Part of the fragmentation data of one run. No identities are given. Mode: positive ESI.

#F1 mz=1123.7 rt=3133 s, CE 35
mass/charge|rel_int
994.6|7
1037.7|4
1065.6|100
1066.7|4
1095.7|4
1105.7|24

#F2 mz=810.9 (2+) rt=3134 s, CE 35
mass/charge|rel_int
308.2|3
666.1|14
679.9|32
680.5|21
722.6|15
727.7|3
736.6|100
737.5|7
788.1|16
789.0|2
793.2|8
794.0|3
801.6|5
994.5|4
1065.5|7
1066.5|3
1164.5|19
1165.6|9
1221.5|7
1222.6|5

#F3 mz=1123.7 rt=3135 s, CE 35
mass/charge|rel_int
863.5|2
994.6|8
1037.6|4
1065.6|100
1066.7|3
1095.7|4
1105.7|24

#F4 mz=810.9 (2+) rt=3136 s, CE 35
mass/charge|rel_int
308.2|4
666.1|26
680.1|82
681.0|6
722.4|10
723.0|12
727.7|10
736.4|100
737.0|69
788.1|30
793.2|10
794.0|5
802.0|3
994.5|6
995.6|3
1065.5|14
1066.5|6
1164.5|26
1165.5|14
1166.7|4
1221.6|12
1222.6|8

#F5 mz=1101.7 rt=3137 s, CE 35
mass/charge|rel_int
339.2|6
391.3|2
485.2|15
486.3|11
504.3|6
514.4|4
536.4|3
598.4|2
607.4|10
632.2|3
647.3|27
665.3|100
745.4|5
834.4|4
873.6|3
891.5|7
892.5|3
970.6|6
988.5|5
1043.6|22
1073.5|4
1083.6|25

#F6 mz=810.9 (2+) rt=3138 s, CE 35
mass/charge|rel_int
308.2|4
456.2|3
666.1|23
679.9|54
680.5|36
722.6|21
727.7|10
736.4|100
737.0|70
788.1|30
789.0|3
793.2|12
794.0|5
801.7|7
994.5|6
995.5|4
1065.5|12
1066.5|6
1164.5|26
1165.5|15
1221.6|11
1222.6|7

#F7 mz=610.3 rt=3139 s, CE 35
mass/charge|rel_int
174.2|2
195.1|12
224.2|2
236.2|5
365.3|10
366.3|4
368.2|9
397.3|77
398.3|20
434.3|2
436.2|12
437.3|3
448.3|100
449.3|22
577.3|16
578.3|7
592.3|4

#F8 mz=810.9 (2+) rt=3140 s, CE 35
mass/charge|rel_int
308.2|4
538.3|3
666.1|24
679.9|64
680.6|27
722.4|14
723.1|10
727.8|9
736.4|100
737.0|68
787.9|15
788.5|17
793.2|14
794.0|4
801.7|4
994.5|7
1065.5|13
1066.5|6
1164.5|31
1165.6|15
1221.5|12
1222.6|7

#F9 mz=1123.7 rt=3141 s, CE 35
mass/charge|rel_int
863.4|2
994.6|7
1037.7|4
1065.6|100
1066.6|3
1095.7|4
1105.7|25

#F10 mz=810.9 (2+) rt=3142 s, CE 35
mass/charge|rel_int
308.3|3
666.1|23
680.1|87
722.4|14
723.1|14
727.8|6
736.3|100
737.0|71
788.1|30
788.9|3
792.7|3
793.4|12
794.1|6
801.7|4
994.5|7
995.5|3
1065.5|12
1066.5|6
1164.5|29
1165.5|14
1221.5|11
1222.6|6

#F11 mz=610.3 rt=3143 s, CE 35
mass/charge|rel_int
195.1|13
224.2|2
236.2|6
365.3|9
366.3|5
368.3|9
369.2|3
397.3|79
398.3|22
434.3|2
436.2|13
437.2|3
448.3|100
449.3|25
577.3|17
578.3|7
592.3|3

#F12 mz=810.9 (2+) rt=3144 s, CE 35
mass/charge|rel_int
308.3|3
456.3|2
665.9|9
666.5|7
679.9|32
680.5|23
722.7|14
727.7|5
736.6|100
737.5|4
787.9|11
788.5|8
792.8|3
793.6|8
801.7|3
994.5|4
1065.5|8
1066.5|4
1164.5|18
1165.6|10
1221.6|8
1222.6|4

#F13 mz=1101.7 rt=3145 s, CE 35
mass/charge|rel_int
339.3|6
372.2|2
391.3|3
485.3|18
486.3|7
504.3|5
514.3|4
598.4|3
607.3|10
632.4|3
647.4|31
665.3|100
745.3|4
834.3|2
859.3|2
891.4|7
892.4|7
970.5|6
988.4|5
1043.4|19
1073.5|2
1083.6|31

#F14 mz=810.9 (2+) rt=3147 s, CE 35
mass/charge|rel_int
456.2|2
666.1|15
679.9|30
680.5|22
722.7|15
727.9|5
736.6|100
788.1|15
793.2|8
794.1|2
801.7|3
994.5|4
1065.5|7
1066.5|3
1164.5|16
1165.6|8
1221.6|7
1222.6|4

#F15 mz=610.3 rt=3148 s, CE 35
mass/charge|rel_int
174.1|2
195.1|13
224.2|2
236.2|6
365.3|11
366.3|5
368.3|9
369.3|3
397.3|82
398.3|22
434.2|3
436.2|14
437.2|3
448.3|100
449.3|26
577.3|18
578.3|8
592.2|4

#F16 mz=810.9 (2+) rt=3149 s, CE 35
mass/charge|rel_int
308.2|2
666.2|15
679.9|31
680.5|23
722.7|15
728.1|4
736.7|100
788.1|17
792.8|2
793.4|5
794.1|2
801.7|3
994.4|4
1065.5|7
1066.5|3
1164.5|17
1165.6|10
1221.6|7
1222.6|4

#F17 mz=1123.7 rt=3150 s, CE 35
mass/charge|rel_int
863.5|3
994.6|7
1037.7|4
1065.6|100
1066.7|3
1095.6|3
1105.7|23

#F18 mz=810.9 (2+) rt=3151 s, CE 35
mass/charge|rel_int
308.2|2
666.1|14
679.9|30
680.5|21
722.4|8
723.1|7
727.7|4
736.6|100
788.1|20
793.2|8
794.1|2
801.7|3
994.4|3
1065.5|7
1066.5|3
1164.5|17
1165.6|8
1221.6|7
1222.6|5

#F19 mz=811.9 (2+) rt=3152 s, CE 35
mass/charge|rel_int
666.3|13
667.1|5
680.3|49
681.1|18
723.1|17
727.9|3
728.6|4
736.9|100
737.6|31
788.6|23
793.3|4
794.1|9
802.2|7
995.5|4
1065.5|4
1066.5|7
1164.6|7
1165.6|19
1166.6|7
1221.6|3
1222.6|7
1223.6|3

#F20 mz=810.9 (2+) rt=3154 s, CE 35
mass/charge|rel_int
308.2|2
666.1|14
680.1|59
722.6|14
727.8|5
736.6|100
737.5|6
787.9|11
788.5|9
793.2|6
794.0|3
801.7|3
994.6|4
1065.5|7
1066.5|4
1164.5|18
1165.6|9
1221.6|8
1222.6|4

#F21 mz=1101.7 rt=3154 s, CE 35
mass/charge|rel_int
339.2|6
357.3|2
372.2|2
391.3|3
485.3|18
486.3|7
504.4|4
514.3|3
598.4|3
607.3|10
632.3|3
647.4|28
665.3|100
745.3|3
834.4|3
891.4|7
892.4|7
970.5|5
988.6|4
1043.5|17
1073.6|2
1083.6|29

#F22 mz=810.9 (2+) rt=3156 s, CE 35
mass/charge|rel_int
308.2|4
439.2|3
456.2|4
666.1|20
679.9|52
680.5|35
722.7|22
727.8|6
736.4|100
737.0|66
787.9|18
788.6|12
793.2|12
793.9|4
801.7|6
994.4|7
1065.5|13
1066.5|6
1164.5|28
1165.5|16
1221.6|12
1222.6|6

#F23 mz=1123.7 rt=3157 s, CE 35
mass/charge|rel_int
863.5|2
994.6|7
1037.6|4
1065.6|100
1066.7|2
1095.6|4
1105.7|25

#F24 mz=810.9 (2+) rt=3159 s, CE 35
mass/charge|rel_int
308.2|2
665.9|9
666.5|6
679.8|30
680.5|26
722.5|9
723.1|7
727.8|6
736.6|100
787.9|11
788.6|9
793.0|4
793.6|7
801.6|4
994.4|4
995.5|2
1065.5|8
1066.5|4
1164.5|16
1165.5|10
1221.6|7
1222.6|4

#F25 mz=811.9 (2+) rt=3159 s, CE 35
mass/charge|rel_int
666.3|14
667.1|6
680.3|53
681.1|18
722.9|12
723.6|7
728.2|7
736.9|100
737.6|36
788.4|17
789.1|9
793.7|9
794.6|5
802.5|6
995.5|4
1065.5|4
1066.5|8
1164.5|8
1165.6|19
1166.6|7
1222.6|8
1223.6|3

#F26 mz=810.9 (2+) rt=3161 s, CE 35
mass/charge|rel_int
308.2|5
666.0|26
680.1|94
681.0|6
722.7|26
727.8|9
736.4|100
737.0|82
788.1|32
792.8|5
793.4|10
794.0|7
801.7|7
994.5|7
995.5|4
1065.5|15
1066.5|7
1164.5|31
1165.5|16
1166.6|4
1221.6|13
1222.6|8

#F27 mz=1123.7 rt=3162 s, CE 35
mass/charge|rel_int
863.4|3
994.7|8
1037.7|4
1065.6|100
1066.6|4
1095.7|4
1105.7|25

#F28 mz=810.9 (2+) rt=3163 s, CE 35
mass/charge|rel_int
439.2|3
456.2|2
666.1|14
679.8|34
680.5|22
722.6|14
727.8|4
736.6|100
737.4|7
788.0|12
788.6|7
792.8|3
793.4|4
794.0|2
801.6|3
994.5|4
1065.5|8
1066.5|4
1164.5|17
1165.6|10
1221.6|7
1222.6|4

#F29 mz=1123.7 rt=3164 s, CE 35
mass/charge|rel_int
863.6|2
994.7|8
1037.7|4
1065.6|100
1066.6|4
1095.7|3
1105.6|25

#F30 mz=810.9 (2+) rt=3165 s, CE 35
mass/charge|rel_int
308.3|4
456.2|4
666.1|19
680.1|78
680.9|8
722.6|18
727.7|6
736.4|100
737.0|74
787.9|21
788.7|13
793.2|10
794.0|7
801.7|5
994.5|6
995.6|4
1065.5|12
1066.6|7
1164.5|28
1165.5|17
1221.5|13
1222.6|8

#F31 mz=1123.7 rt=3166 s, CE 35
mass/charge|rel_int
863.4|3
994.6|8
1037.7|4
1065.6|100
1066.6|4
1095.7|3
1105.7|25

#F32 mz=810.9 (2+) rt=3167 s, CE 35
mass/charge|rel_int
308.2|3
538.3|2
665.9|8
666.5|7
679.9|30
680.5|21
722.4|8
723.1|7
727.7|4
736.6|100
788.1|17
792.8|3
793.6|7
801.7|3
994.5|4
1065.4|7
1066.5|4
1164.6|17
1165.6|9
1221.6|7
1222.5|4

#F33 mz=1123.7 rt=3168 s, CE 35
mass/charge|rel_int
863.6|2
994.6|7
1037.6|4
1065.6|100
1066.6|3
1095.6|3
1105.7|24

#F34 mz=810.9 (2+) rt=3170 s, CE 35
mass/charge|rel_int
308.3|2
456.2|2
666.1|13
679.9|33
680.5|24
722.7|15
727.7|4
736.6|100
737.5|5
788.1|17
792.8|3
793.6|9
801.7|3
994.5|4
995.5|2
1065.5|7
1066.5|4
1164.6|17
1165.6|9
1221.6|8
1222.6|4

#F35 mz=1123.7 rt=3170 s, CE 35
mass/charge|rel_int
863.5|2
994.6|8
1037.6|4
1065.6|100
1066.7|3
1095.7|3
1105.7|25

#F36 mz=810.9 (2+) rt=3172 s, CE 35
mass/charge|rel_int
538.4|4
666.1|22
679.9|52
680.5|39
722.4|12
723.0|12
727.7|6
736.4|100
737.0|73
788.1|30
789.0|3
793.1|10
794.0|6
801.6|6
994.5|7
995.4|4
1065.5|14
1066.5|6
1164.6|27
1165.6|12
1221.6|11
1222.5|8

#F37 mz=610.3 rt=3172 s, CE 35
mass/charge|rel_int
174.1|2
195.1|13
224.1|2
236.2|6
365.3|11
366.3|4
368.3|9
369.3|2
397.3|81
398.3|21
434.2|3
436.2|15
437.2|3
448.2|100
449.2|25
577.3|17
578.3|7
591.3|2
592.3|4

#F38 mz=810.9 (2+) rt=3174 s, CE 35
mass/charge|rel_int
308.3|4
666.1|20
667.0|3
680.1|80
681.0|11
722.6|20
727.7|6
728.5|4
736.3|100
737.0|73
788.1|31
788.9|5
793.3|11
793.9|4
801.7|6
994.5|6
1065.5|13
1066.5|5
1164.5|27
1165.5|16
1221.5|11
1222.6|7

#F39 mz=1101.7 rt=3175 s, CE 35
mass/charge|rel_int
339.2|6
357.2|3
372.3|3
391.3|4
485.3|17
486.3|8
504.3|5
514.3|3
598.4|3
607.3|8
632.4|4
647.3|31
665.4|100
745.4|3
834.3|2
873.6|2
891.5|6
892.4|9
970.4|6
988.6|3
1043.6|16
1083.6|27

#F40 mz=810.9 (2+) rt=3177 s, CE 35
mass/charge|rel_int
308.3|4
538.3|4
666.1|23
679.9|55
680.5|34
722.6|14
723.2|9
727.6|7
736.4|100
737.0|76
788.1|27
789.0|6
792.8|6
793.7|11
994.5|6
995.4|3
1065.5|12
1066.5|7
1164.6|30
1165.6|15
1221.5|12
1222.5|9

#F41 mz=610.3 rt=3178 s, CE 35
mass/charge|rel_int
174.2|2
192.1|2
195.1|14
196.2|4
224.2|2
236.3|8
337.3|2
365.3|10
366.2|7
368.2|9
369.2|5
397.3|82
398.3|44
436.2|14
437.2|7
448.3|100
449.3|58
577.3|14
578.4|16
592.3|4
593.3|3

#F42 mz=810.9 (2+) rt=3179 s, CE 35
mass/charge|rel_int
308.2|4
456.2|3
666.1|26
680.1|82
681.0|6
722.7|24
728.0|7
736.3|100
737.0|78
787.9|16
788.6|17
793.3|8
794.0|5
801.7|4
994.4|6
995.4|4
1065.5|13
1066.5|6
1164.5|28
1165.5|16
1221.6|12
1222.6|7

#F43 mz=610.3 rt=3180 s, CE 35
mass/charge|rel_int
174.1|3
195.1|14
224.1|3
236.2|7
336.2|2
365.2|10
366.2|5
368.2|9
369.3|3
397.2|80
398.2|29
434.2|2
436.2|15
437.3|4
448.2|100
449.2|33
577.3|18
578.3|9
592.2|4

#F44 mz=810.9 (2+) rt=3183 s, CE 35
mass/charge|rel_int
308.2|2
666.1|13
671.2|2
679.8|30
680.4|24
681.1|4
722.7|16
727.7|4
736.6|100
737.5|9
788.1|18
789.0|3
792.8|3
793.6|6
801.7|4
994.4|4
1065.5|7
1066.5|4
1164.5|18
1165.6|9
1221.6|8
1222.6|5

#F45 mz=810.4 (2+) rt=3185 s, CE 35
mass/charge|rel_int
308.3|3
665.9|9
666.5|7
679.8|34
680.5|25
722.6|15
727.7|5
728.6|3
736.6|100
737.4|10
788.1|18
792.7|3
793.5|7
801.6|5
994.4|5
1065.5|8
1066.6|5
1164.5|20
1165.6|10
1166.6|3
1221.6|7
1222.6|4

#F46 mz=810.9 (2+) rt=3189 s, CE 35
mass/charge|rel_int
308.2|5
666.1|24
680.1|85
681.0|6
722.4|14
723.0|11
727.9|10
736.3|100
737.0|72
788.1|30
793.2|13
794.1|5
801.7|7
994.4|7
995.5|4
1065.5|15
1066.5|6
1164.5|30
1165.6|15
1166.6|3
1221.6|12
1222.6|7

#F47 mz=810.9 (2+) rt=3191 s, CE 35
mass/charge|rel_int
308.2|4
665.9|14
666.6|11
680.1|86
681.0|5
722.6|23
727.7|8
736.4|100
737.0|76
787.8|15
788.5|18
793.3|11
794.2|4
801.5|3
994.4|6
995.5|3
1065.5|12
1066.5|6
1164.5|27
1165.6|17
1221.6|13
1222.6|6

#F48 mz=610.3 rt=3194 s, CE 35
mass/charge|rel_int
174.1|2
195.1|14
224.1|3
236.2|6
336.3|2
365.2|10
366.3|6
368.2|9
369.2|3
397.2|71
398.3|32
434.2|3
436.2|14
437.3|5
448.3|100
449.3|35
577.3|16
578.3|12
592.3|3

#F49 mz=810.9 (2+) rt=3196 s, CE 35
mass/charge|rel_int
308.2|3
666.1|14
679.9|32
680.5|21
722.7|14
727.7|7
736.6|100
737.5|8
788.1|16
792.8|3
793.6|9
801.6|3
994.4|4
1065.5|8
1066.5|3
1164.5|17
1165.6|9
1166.6|2
1221.6|8
1222.6|4

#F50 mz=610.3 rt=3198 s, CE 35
mass/charge|rel_int
174.1|3
195.1|14
236.2|6
365.3|11
366.2|5
368.1|10
369.2|3
397.3|81
398.3|31
434.2|3
436.1|16
437.3|5
448.2|100
449.2|39
577.3|16
578.3|11
592.3|4

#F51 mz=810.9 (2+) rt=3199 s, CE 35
mass/charge|rel_int
308.2|3
538.3|3
666.1|22
671.3|4
680.0|86
681.0|7
722.6|21
727.7|7
736.4|100
737.0|72
788.1|25
793.2|13
794.0|6
801.7|5
994.5|7
995.5|3
1065.5|16
1066.5|6
1164.5|30
1165.6|16
1221.6|10
1222.6|6

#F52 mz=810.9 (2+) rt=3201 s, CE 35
mass/charge|rel_int
308.3|3
665.9|8
666.5|7
680.0|50
680.9|6
722.6|15
727.7|5
736.6|100
737.5|8
788.1|19
793.2|6
794.0|4
801.8|3
994.5|4
1065.5|8
1066.5|4
1164.5|18
1165.6|10
1166.6|3
1221.5|7
1222.6|4

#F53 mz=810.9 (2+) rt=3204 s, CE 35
mass/charge|rel_int
308.2|2
665.9|8
666.6|7
679.8|30
680.5|24
722.7|14
728.0|4
736.6|100
737.5|7
787.9|9
788.5|14
793.2|8
794.1|3
801.7|3
994.5|5
1065.5|8
1066.5|3
1164.5|18
1165.6|10
1221.6|8
1222.6|6

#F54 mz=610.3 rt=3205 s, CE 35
mass/charge|rel_int
174.2|3
195.1|15
196.1|3
224.2|2
236.2|7
365.2|10
366.3|6
368.2|10
369.2|3
397.2|75
398.3|39
434.2|2
436.3|13
437.3|6
448.3|100
449.3|44
577.3|14
578.2|13
592.3|4

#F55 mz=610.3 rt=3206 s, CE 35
mass/charge|rel_int
174.2|2
195.1|13
224.2|2
236.2|7
365.2|9
366.2|6
368.2|9
369.2|3
397.2|79
398.3|28
434.2|3
436.2|15
437.2|4
448.2|100
449.2|33
577.3|17
578.3|11
592.3|4

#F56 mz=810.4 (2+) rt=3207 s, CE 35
mass/charge|rel_int
308.2|2
666.0|15
680.0|56
722.6|13
727.7|5
736.5|100
787.9|12
788.6|5
792.8|4
793.6|5
994.4|4
1065.5|8
1066.5|3
1164.5|17
1165.7|7
1221.6|8
1222.6|3

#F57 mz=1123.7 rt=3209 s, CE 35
mass/charge|rel_int
863.5|3
994.6|7
1037.6|4
1065.6|100
1066.7|3
1095.6|4
1105.7|24

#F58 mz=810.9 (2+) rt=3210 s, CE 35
mass/charge|rel_int
308.2|3
666.1|16
680.1|55
681.1|5
722.4|9
723.0|7
727.7|4
736.6|100
737.5|9
788.1|19
789.0|3
793.2|7
794.0|4
801.7|3
994.5|4
995.5|3
1065.5|9
1066.5|3
1164.6|19
1165.6|10
1221.6|8
1222.6|5

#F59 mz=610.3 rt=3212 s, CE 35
mass/charge|rel_int
174.1|3
195.1|13
224.2|2
236.1|6
365.2|10
366.3|5
368.2|10
369.3|3
397.2|75
398.3|28
434.2|3
436.2|14
437.3|5
448.2|100
449.2|34
577.3|17
578.4|10
591.3|2
592.3|4

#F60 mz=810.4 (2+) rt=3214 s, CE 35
mass/charge|rel_int
308.2|3
421.3|2
538.4|2
665.9|11
666.6|4
680.0|59
722.6|16
728.1|5
736.5|100
780.3|3
788.1|21
792.8|4
793.5|7
994.4|4
995.4|2
1065.5|10
1066.5|4
1164.5|23
1165.7|8
1221.5|10
1222.5|4

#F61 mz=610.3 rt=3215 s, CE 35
mass/charge|rel_int
174.1|3
195.1|14
224.2|3
236.1|6
365.2|10
366.2|5
368.2|9
369.3|3
397.3|76
398.3|30
434.2|3
436.2|14
437.2|5
448.2|100
449.2|37
577.3|15
578.3|10
592.3|3

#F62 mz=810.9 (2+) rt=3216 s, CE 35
mass/charge|rel_int
666.1|14
680.0|47
681.0|5
722.6|12
728.0|4
736.6|100
787.9|9
788.5|10
792.8|3
793.6|7
801.6|4
994.5|4
1065.5|7
1066.5|4
1164.6|16
1165.5|8
1221.6|7
1222.5|4

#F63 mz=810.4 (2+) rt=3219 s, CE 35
mass/charge|rel_int
308.2|3
666.1|15
680.1|54
681.0|5
722.4|9
723.1|8
727.7|5
736.6|100
737.5|8
788.1|19
788.9|2
793.0|4
793.7|6
801.6|4
994.5|5
1065.5|8
1066.5|4
1164.6|18
1165.6|12
1221.6|7
1222.6|4

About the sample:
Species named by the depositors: Eucommia ulmoides
MS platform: LTQ-FT (Thermo Fisher Scientific)
Sample: isolate: KDRI2022_SE33_EU0001; organism: Eucommia ulmoides; tissue: leaf
Study: Eucommia ulmoides leaf metabolite analysis
